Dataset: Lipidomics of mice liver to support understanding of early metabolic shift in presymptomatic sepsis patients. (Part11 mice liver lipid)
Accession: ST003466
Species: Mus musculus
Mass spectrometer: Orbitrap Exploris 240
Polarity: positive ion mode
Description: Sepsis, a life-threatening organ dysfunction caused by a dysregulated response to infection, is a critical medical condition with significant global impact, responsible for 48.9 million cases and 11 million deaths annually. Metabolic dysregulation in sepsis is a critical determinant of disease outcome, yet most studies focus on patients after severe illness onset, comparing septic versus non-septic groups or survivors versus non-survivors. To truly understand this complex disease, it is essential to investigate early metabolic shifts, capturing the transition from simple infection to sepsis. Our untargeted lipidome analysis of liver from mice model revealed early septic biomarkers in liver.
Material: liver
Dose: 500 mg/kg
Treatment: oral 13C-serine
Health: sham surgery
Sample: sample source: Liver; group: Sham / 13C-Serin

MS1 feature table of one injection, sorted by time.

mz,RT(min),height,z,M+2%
1207.302,14.12,2.3e6,1,79
1191.314,14.12,9.9e5,1,72
1137.172,14.12,6.5e5,1,72
1250.226,14.12,5.0e5,1,-
1140.215,14.12,4.9e5,1,-
1212.275,14.12,3.1e5,-,-
672.569,14.12,3.1e5,-,-
1308.293,14.12,2.7e5,-,-
810.601,14.12,2.4e5,-,-
1158.184,14.12,2.3e5,-,-
1419.275,14.12,2.2e5,-,-
1157.269,14.12,2.1e5,-,-
1206.302,14.13,1.8e6,-,-
608.598,14.13,1.1e6,1,-
630.580,14.13,1.0e6,1,-
1024.340,14.13,7.6e5,1,67
1263.356,14.13,7.1e5,1,-
1262.356,14.13,5.2e5,-,-
1355.254,14.13,4.7e5,1,80
1052.371,14.13,4.3e5,1,71
1156.184,14.13,3.8e5,-,-
759.569,14.13,3.8e5,-,-
1039.348,14.13,3.6e5,-,-
590.587,14.13,3.6e5,1,-
681.687,14.13,3.4e5,-,-
1142.193,14.13,3.4e5,-,-
1019.238,14.13,3.3e5,-,-
798.681,14.14,4.3e5,1,-
1038.348,14.14,3.0e5,-,-
1188.374,14.14,2.8e5,-,-
1371.267,14.14,2.7e5,-,-
1017.238,14.14,2.7e5,1,-
820.664,14.15,5.3e5,-,-
624.236,14.15,3.8e5,-,-
1183.419,14.15,3.0e5,-,-
1252.330,14.15,2.5e5,-,-
1417.280,14.15,2.4e5,-,-
1206.231,14.16,2.1e6,1,-
1225.302,14.16,1.7e6,1,75
1224.303,14.16,1.3e6,-,-
1325.320,14.16,8.3e5,1,-
1322.321,14.16,6.9e5,-,-
701.409,14.16,6.2e5,1,-
1202.225,14.16,5.7e5,1,-
770.259,14.16,5.6e5,1,-
1233.368,14.16,3.4e5,-,-
983.299,14.16,3.2e5,1,-
1476.243,14.16,2.7e5,-,-
1480.243,14.16,2.7e5,1,-
685.204,14.16,2.5e5,-,-
848.515,14.16,2.2e5,-,-
888.302,14.17,1.1e6,1,72
1309.299,14.17,3.1e5,-,-
1268.341,14.17,2.7e5,-,-
224.128,14.18,4.3e5,-,-
361.366,14.18,3.1e5,-,-
570.458,14.18,2.6e5,-,-
996.254,14.19,4.8e5,-,-
1389.292,14.19,3.5e5,-,-
710.518,14.19,2.8e5,-,-
214.090,14.19,2.3e5,-,-
1316.294,14.20,2.6e6,1,75
1294.565,14.20,2.2e6,1,-
1295.522,14.20,2.1e6,1,-
1294.163,14.20,2.1e6,1,-
1315.291,14.20,1.7e6,-,-
203.086,14.20,1.6e6,-,-
758.258,14.20,1.5e6,1,64
1297.205,14.20,1.3e6,-,-
1259.330,14.20,1.0e6,1,-
299.062,14.20,8.6e5,-,-
1140.732,14.20,8.1e5,-,-
355.070,14.20,7.7e5,-,-
285.010,14.20,7.0e5,-,-
324.096,14.20,5.6e5,-,-
323.847,14.20,5.2e5,-,-
638.656,14.20,4.9e5,-,-
1266.342,14.20,4.7e5,1,-
751.559,14.20,3.9e5,-,-
1254.326,14.20,3.7e5,-,-
323.836,14.20,3.6e5,-,-
528.411,14.20,3.0e5,-,-
1335.392,14.22,2.3e6,-,-
1296.201,14.22,2.0e6,3,-
1261.328,14.22,1.7e6,1,48
1321.378,14.22,1.5e6,-,-
359.029,14.22,1.2e6,-,-
1280.363,14.22,1.1e6,1,-
656.594,14.22,1.0e6,-,-
268.978,14.22,9.0e5,-,-
1296.622,14.22,8.7e5,-,-
1320.382,14.22,8.0e5,-,-
635.617,14.22,6.0e5,-,-
323.597,14.22,5.7e5,-,-
227.449,14.22,5.3e5,-,-
438.379,14.22,5.2e5,-,-
324.086,14.22,4.0e5,-,-
1068.647,14.22,3.8e5,-,-
484.384,14.22,3.7e5,-,-
426.342,14.22,3.3e5,-,-
